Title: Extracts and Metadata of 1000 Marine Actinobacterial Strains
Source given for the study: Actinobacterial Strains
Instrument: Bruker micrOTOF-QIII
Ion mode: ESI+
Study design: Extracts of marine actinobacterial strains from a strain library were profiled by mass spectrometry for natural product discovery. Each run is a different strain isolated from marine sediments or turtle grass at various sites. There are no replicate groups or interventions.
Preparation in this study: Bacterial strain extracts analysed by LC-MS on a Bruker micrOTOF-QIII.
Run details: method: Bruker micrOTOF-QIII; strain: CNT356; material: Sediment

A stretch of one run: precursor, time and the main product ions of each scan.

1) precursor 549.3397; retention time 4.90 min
225.073[97]
281.137[34]
377.197[73]
437.206[89]
489.321[230]
490.324[70]
491.342[36]
549.339[999]

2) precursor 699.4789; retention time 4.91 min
226.948[60]
362.928[73]
535.475[44]
699.476[999]

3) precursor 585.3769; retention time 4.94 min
312.172[24]
368.352[31]
401.197[17]
583.367[48]
585.380[999]

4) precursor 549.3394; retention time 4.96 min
183.062[34]
225.072[69]
281.138[61]
377.194[89]
434.250[85]
435.255[43]
437.214[72]
438.222[34]
439.224[54]
489.315[177]
490.326[65]
491.338[90]
546.377[676]
547.379[343]
549.342[999]

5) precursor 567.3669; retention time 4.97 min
226.947[112]
258.132[83]
277.176[999]
278.183[159]
279.200[49]
327.161[396]
328.164[60]
504.373[83]
564.381[162]
565.384[63]
567.371[116]

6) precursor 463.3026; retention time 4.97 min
351.180[124]
352.182[24]
407.243[19]
460.336[14]
463.303[999]

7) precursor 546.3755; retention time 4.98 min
432.246[52]
434.249[95]
437.221[80]
489.325[147]
543.422[312]
544.400[155]
546.378[999]

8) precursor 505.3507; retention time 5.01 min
279.079[44]
391.210[99]
393.224[124]
503.331[348]
505.351[999]

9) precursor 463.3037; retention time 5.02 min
351.181[110]
353.194[41]
460.326[35]
463.304[999]

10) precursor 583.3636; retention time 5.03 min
415.176[18]
581.361[23]
583.366[999]

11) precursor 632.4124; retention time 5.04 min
226.946[221]
248.125[218]
251.120[53]
266.139[234]
267.132[75]
293.171[537]
294.176[73]
477.314[128]
478.322[54]
491.327[74]
570.386[55]
630.406[120]
632.414[999]

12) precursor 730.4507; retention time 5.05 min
254.152[26]
260.163[39]
272.162[35]
282.148[72]
288.156[31]
300.161[84]
301.160[38]
306.167[72]
318.172[62]
324.182[33]
328.151[45]
346.167[151]
347.169[28]
420.234[25]
498.283[65]
499.288[26]
500.294[32]
558.313[32]
560.322[39]
610.421[54]
611.416[33]
612.420[42]
670.428[151]
671.437[64]
672.445[83]
673.436[28]
727.494[25]
728.499[711]
730.450[999]

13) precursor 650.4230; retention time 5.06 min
223.096[97]
234.145[101]
241.107[118]
283.120[202]
365.119[160]
477.245[120]
535.310[173]
583.370[185]
585.385[137]
586.404[98]
587.410[211]
589.372[344]
590.382[220]
646.431[646]
647.432[999]
648.433[527]

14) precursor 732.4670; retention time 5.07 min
272.162[51]
282.149[49]
288.160[57]
300.161[127]
301.160[62]
306.166[105]
318.166[52]
328.156[42]
346.163[90]
364.179[45]
498.284[86]
500.287[46]
558.300[59]
610.406[53]
670.428[186]
671.453[67]
672.445[85]
673.452[54]
728.499[507]
729.002[999]
729.506[447]
730.007[226]
730.453[915]
732.465[452]

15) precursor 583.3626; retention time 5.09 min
415.174[36]
583.365[999]

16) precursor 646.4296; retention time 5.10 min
228.132[53]
234.146[53]
246.145[27]
256.136[40]
262.143[46]
274.146[45]
280.152[74]
284.130[20]
292.149[25]
302.138[44]
320.151[54]
362.158[69]
391.214[25]
403.257[27]
414.257[23]
472.266[173]
473.274[58]
474.288[64]
528.330[32]
532.291[44]
533.307[41]
534.306[69]
584.389[187]
585.396[67]
586.404[97]
587.410[56]
642.927[36]
643.431[40]
643.933[57]
644.415[999]
646.432[911]

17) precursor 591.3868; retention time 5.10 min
367.142[16]
461.247[19]
479.260[101]
480.262[29]
589.408[16]
591.388[999]

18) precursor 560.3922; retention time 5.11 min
179.063[37]
197.074[51]
236.127[16]
334.125[20]
336.145[20]
391.210[30]
446.250[104]
447.251[27]
448.269[132]
449.267[23]
451.230[52]
500.373[39]
502.317[15]
503.335[73]
558.377[719]
560.392[999]

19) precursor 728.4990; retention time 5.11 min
288.155[30]
300.162[20]
304.158[27]
318.177[18]
346.171[32]
558.311[22]
610.411[18]
612.433[18]
670.433[40]
671.458[17]
672.449[20]
725.468[54]
726.482[44]
728.501[999]

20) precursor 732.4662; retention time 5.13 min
242.150[50]
261.156[48]
270.145[35]
288.156[66]
306.170[64]
324.186[56]
500.291[62]
560.319[41]
612.417[36]
672.442[101]
673.450[52]
728.501[363]
728.999[999]
729.502[438]
730.003[235]
730.457[326]
732.469[861]

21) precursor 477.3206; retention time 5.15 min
153.045[14]
253.066[14]
365.193[181]
366.198[54]
417.297[27]
477.319[999]

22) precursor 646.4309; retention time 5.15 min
216.130[40]
223.089[53]
244.133[74]
262.143[47]
280.153[57]
298.166[41]
302.137[37]
360.141[46]
414.260[96]
415.262[45]
472.265[34]
473.274[36]
474.287[67]
526.387[38]
534.301[46]
584.395[68]
586.409[171]
587.411[104]
644.415[205]
646.431[999]

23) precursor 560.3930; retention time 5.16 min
197.076[24]
236.124[79]
254.139[50]
305.171[68]
386.232[34]
388.248[107]
446.255[55]
447.257[26]
448.267[90]
449.265[25]
498.353[77]
499.355[25]
500.373[190]
501.370[80]
558.377[285]
560.391[999]

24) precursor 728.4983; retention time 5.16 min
388.243[55]
728.496[999]

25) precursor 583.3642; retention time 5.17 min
401.194[45]
583.364[999]

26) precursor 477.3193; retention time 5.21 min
153.048[30]
171.057[24]
305.169[42]
306.184[25]
362.230[60]
363.228[20]
365.195[186]
366.194[35]
417.304[61]
474.356[336]
475.358[156]
477.320[999]

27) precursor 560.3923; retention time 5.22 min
236.122[40]
448.269[112]
500.380[114]
501.379[50]
558.377[70]
560.394[999]

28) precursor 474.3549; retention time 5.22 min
324.324[40]
362.231[135]
363.231[56]
365.195[74]
471.325[45]
472.339[40]
474.355[999]

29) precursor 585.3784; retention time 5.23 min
401.197[119]
583.362[999]

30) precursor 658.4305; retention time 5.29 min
228.134[31]
246.148[50]
256.134[29]
274.140[72]
292.155[108]
310.168[40]
374.154[46]
426.259[68]
486.284[108]
487.292[29]
538.389[51]
546.303[65]
598.409[119]
599.417[59]
600.437[24]
656.919[32]
658.428[999]

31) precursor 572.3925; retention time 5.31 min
175.101[10]
202.116[48]
220.132[15]
230.112[18]
248.128[91]
249.127[9]
266.137[46]
288.119[25]
317.176[23]
348.141[23]
399.237[11]
400.247[74]
401.249[17]
460.267[91]
461.275[30]
462.275[8]
512.370[104]
513.369[22]
514.375[12]
572.393[999]

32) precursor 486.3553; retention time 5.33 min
262.103[13]
374.230[206]
375.235[51]
486.355[999]

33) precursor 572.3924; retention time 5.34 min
247.104[68]
248.118[82]
313.179[47]
400.249[103]
460.266[175]
461.291[53]
512.367[104]
572.393[999]

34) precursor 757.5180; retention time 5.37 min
226.947[50]
757.520[999]

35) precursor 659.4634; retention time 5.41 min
269.147[85]
333.137[102]
353.206[93]
357.257[62]
465.328[92]
547.333[50]
577.458[79]
599.437[229]
600.445[86]
659.466[999]

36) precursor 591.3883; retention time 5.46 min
213.068[23]
479.263[65]
480.263[26]
481.281[73]
535.328[35]
589.409[30]
591.388[999]

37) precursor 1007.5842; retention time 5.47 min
939.596[999]
940.598[566]
941.602[184]
942.605[34]

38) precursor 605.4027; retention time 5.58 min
161.053[10]
179.062[18]
207.058[23]
225.072[48]
321.129[14]
322.147[9]
381.152[16]
433.257[35]
489.316[11]
490.315[9]
493.276[87]
494.278[23]
545.381[102]
546.389[20]
602.453[14]
603.434[19]
605.402[999]

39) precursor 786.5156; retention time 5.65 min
226.947[67]
282.150[62]
300.160[73]
318.173[53]
328.152[69]
346.163[197]
554.346[93]
614.362[51]
666.483[62]
705.541[46]
726.491[145]
727.508[114]
728.521[50]
783.540[51]
786.516[999]

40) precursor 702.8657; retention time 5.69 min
158.955[38]
226.947[243]
256.132[58]
274.141[48]
292.148[33]
320.146[80]
362.926[122]
416.204[102]
430.913[40]
528.330[166]
529.331[51]
584.393[35]
589.344[49]
640.455[130]
641.461[38]
700.476[999]
